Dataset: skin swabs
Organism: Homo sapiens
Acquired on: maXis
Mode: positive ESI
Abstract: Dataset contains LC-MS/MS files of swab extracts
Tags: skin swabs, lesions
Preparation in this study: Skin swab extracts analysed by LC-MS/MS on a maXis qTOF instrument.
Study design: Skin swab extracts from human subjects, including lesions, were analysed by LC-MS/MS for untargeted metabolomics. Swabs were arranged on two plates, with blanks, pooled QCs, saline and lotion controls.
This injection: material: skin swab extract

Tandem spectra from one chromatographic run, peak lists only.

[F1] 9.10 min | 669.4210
101.071|46,
173.147|48,
228.120|114,
229.931|56,
291.219|49,
429.084|63,
505.665|44,
594.445|42,
640.443|999,
640.948|544,
641.445|445,
641.943|106,
644.612|42,
665.532|49,
666.419|50,
667.520|43,
667.792|67,
669.430|152

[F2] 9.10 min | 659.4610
115.071|196,
115.115|264,
117.092|427,
173.153|999,
214.154|189,
228.119|483,
231.193|388,
241.089|240,
242.181|196,
243.175|464,
272.190|215,
298.747|224,
370.267|189,
417.303|250,
429.275|264,
462.951|182,
518.353|226,
545.360|257

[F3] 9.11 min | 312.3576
192.174|59,
228.122|203,
253.121|46,
269.307|88,
293.136|36,
310.263|60,
310.309|174,
310.347|61,
312.360|999

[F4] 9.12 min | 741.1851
221.082|546,
228.115|207,
239.098|493,
281.051|971,
283.046|215,
299.056|906,
326.968|226,
327.959|203,
355.082|238,
429.078|409,
430.096|475,
431.095|210,
503.103|999,
504.105|451,
506.101|294,
640.440|485,
641.434|316,
702.440|215

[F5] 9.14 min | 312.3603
105.029|88,
105.090|25,
137.980|126,
139.145|75,
228.119|310,
228.174|87,
229.139|69,
254.237|32,
310.309|83,
312.358|999

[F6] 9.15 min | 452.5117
83.048|515,
228.116|999,
229.123|617,
256.819|281,
284.761|351,
284.877|187,
286.086|406,
298.347|773,
372.062|531,
379.364|523,
394.342|156,
436.264|523

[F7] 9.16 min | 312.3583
158.094|39,
212.107|65,
228.123|112,
310.353|58,
312.361|999

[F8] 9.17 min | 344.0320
226.057|54,
228.094|73,
228.124|999,
228.846|35,
240.233|111,
261.092|110,
279.119|108,
287.079|73,
304.965|62

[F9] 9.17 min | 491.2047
172.863|111,
228.117|901,
229.134|114,
230.124|111,
260.994|78,
286.078|999,
286.140|145,
288.066|319,
297.882|56,
307.105|94,
360.229|170,
408.747|92,
425.356|76,
451.789|54,
475.382|81,
475.427|99,
489.059|119,
489.515|86

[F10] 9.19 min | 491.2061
98.982|70,
137.137|113,
228.118|999,
229.123|203,
269.146|88,
275.147|63,
286.075|740,
287.089|82,
288.075|348,
291.097|68,
318.805|67,
324.149|80,
406.797|64,
449.798|86,
457.353|77,
488.368|73,
489.285|80,
491.208|77

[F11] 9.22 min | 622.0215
226.973|71,
228.120|296,
231.195|74,
277.156|78,
282.817|76,
343.992|90,
349.960|89,
351.963|68,
356.959|101,
379.979|51,
383.926|54,
473.918|69,
508.042|68,
540.001|79,
558.006|85,
618.426|74,
619.445|54,
622.027|999

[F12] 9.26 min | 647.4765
99.081|118,
115.074|115,
115.112|913,
116.116|69,
117.091|968,
118.094|77,
157.125|73,
173.153|999,
174.154|131,
175.131|936,
228.123|80,
231.156|73,
231.196|145,
233.173|376,
234.172|95,
291.215|228,
349.261|102,
407.298|166

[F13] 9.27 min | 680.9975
99.079|162,
101.065|125,
115.074|112,
115.110|305,
117.092|170,
153.062|128,
173.151|223,
175.130|245,
231.196|287,
233.170|222,
269.713|123,
301.233|115,
658.469|116,
677.446|152,
677.960|297,
678.529|191,
679.011|142,
681.000|999

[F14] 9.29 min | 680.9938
115.114|287,
117.102|182,
173.153|552,
175.131|458,
175.156|156,
231.193|413,
233.168|159,
264.192|174,
347.276|158,
545.354|150,
569.507|156,
659.469|202,
677.482|156,
677.957|248,
678.465|439,
678.532|304,
678.954|150,
681.002|999

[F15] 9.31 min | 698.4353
115.114|45,
211.099|38,
214.155|48,
231.201|44,
313.203|47,
327.214|43,
428.295|40,
490.286|32,
494.345|32,
518.189|39,
668.466|37,
669.466|972,
669.964|999,
670.474|230,
670.888|32,
670.961|99,
675.300|33,
695.626|38

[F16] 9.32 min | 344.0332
175.017|98,
175.083|95,
191.860|95,
226.216|73,
227.228|161,
228.117|999,
240.234|128,
256.821|84,
309.277|48,
342.264|77

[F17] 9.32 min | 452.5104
206.141|60,
228.119|458,
229.114|22,
298.341|77,
363.953|27,
397.035|41,
409.218|73,
452.517|999

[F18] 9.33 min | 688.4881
115.108|336,
116.112|198,
117.094|212,
173.154|999,
214.146|281,
228.118|548,
231.197|561,
233.169|299,
243.172|212,
397.283|242,
430.083|184,
545.369|265,
658.471|384,
661.474|267,
685.543|232,
686.449|186,
686.553|230,
686.802|258

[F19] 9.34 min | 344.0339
173.127|98,
228.119|999,
229.123|155,
229.805|33,
301.067|161,
342.356|61

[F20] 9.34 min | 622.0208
189.949|98,
204.968|119,
212.008|93,
228.123|98,
228.913|106,
229.117|81,
244.932|76,
269.934|92,
332.013|86,
352.959|85,
371.007|82,
413.967|91,
450.977|98,
540.000|112,
553.363|111,
579.542|113,
619.420|93,
622.029|999

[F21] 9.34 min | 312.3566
125.093|125,
158.964|135,
228.118|464,
229.118|135,
241.121|144,
268.154|125,
270.276|96,
273.064|181,
290.027|119,
310.303|142,
312.358|999

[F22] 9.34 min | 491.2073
98.975|117,
190.975|100,
211.242|110,
228.117|999,
228.165|166,
230.845|107,
262.066|144,
286.079|693,
287.082|317,
288.074|340,
316.796|147,
321.057|108,
408.948|110,
423.934|163,
449.792|110,
488.351|119,
488.505|147,
489.370|132

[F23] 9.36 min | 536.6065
167.046|68,
270.318|74,
274.801|61,
281.289|77,
282.276|376,
299.299|63,
312.098|63,
318.799|69,
363.791|88,
364.791|67,
381.804|97,
419.275|64,
451.786|77,
453.769|182,
471.800|86,
489.807|118,
534.551|108,
536.611|999

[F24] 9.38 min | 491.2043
83.056|203,
201.951|100,
228.118|999,
228.144|165,
229.126|253,
231.993|109,
272.811|123,
286.080|159,
287.081|125,
288.075|306,
298.366|131,
379.816|177,
452.984|107,
463.788|34,
489.274|111,
489.428|102

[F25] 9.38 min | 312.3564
97.086|999,
188.968|419,
228.120|932,
268.106|781,
295.038|676,
295.237|599,
297.236|923,
310.204|333,
310.304|771

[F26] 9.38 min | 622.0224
228.116|647,
228.153|103,
229.925|155,
231.024|106,
234.180|164,
289.933|186,
329.955|94,
393.043|150,
395.821|180,
405.983|97,
413.952|94,
475.997|105,
485.349|123,
539.998|179,
582.273|97,
620.431|129,
620.494|147,
622.029|999

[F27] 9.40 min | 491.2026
199.084|156,
228.120|473,
286.076|999,
287.088|201,
288.038|97,
288.076|120,
291.807|84,
320.028|139,
322.005|120,
363.809|127,
399.950|78,
415.175|44,
424.799|84,
463.028|122,
465.064|133,
471.070|85,
487.822|140,
489.303|51

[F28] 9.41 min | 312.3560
192.982|305,
224.988|487,
228.119|999,
270.148|374,
284.061|256,
295.092|448,
310.301|187,
310.346|261

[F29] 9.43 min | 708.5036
117.085|211,
173.156|244,
228.123|328,
233.174|217,
383.140|999,
439.205|664,
440.209|360,
495.261|782,
496.267|308,
551.331|750,
607.403|600,
608.393|229,
663.451|912,
664.464|524,
687.470|194,
706.461|285,
706.490|248,
706.973|228

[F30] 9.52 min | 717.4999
88.053|166,
101.094|195,
115.110|247,
118.120|195,
142.120|180,
171.103|166,
173.153|999,
174.153|185,
231.196|268,
232.198|215,
233.175|399,
243.183|217,
291.214|273,
302.004|170,
372.241|185,
452.000|168,
501.333|166,
687.496|333
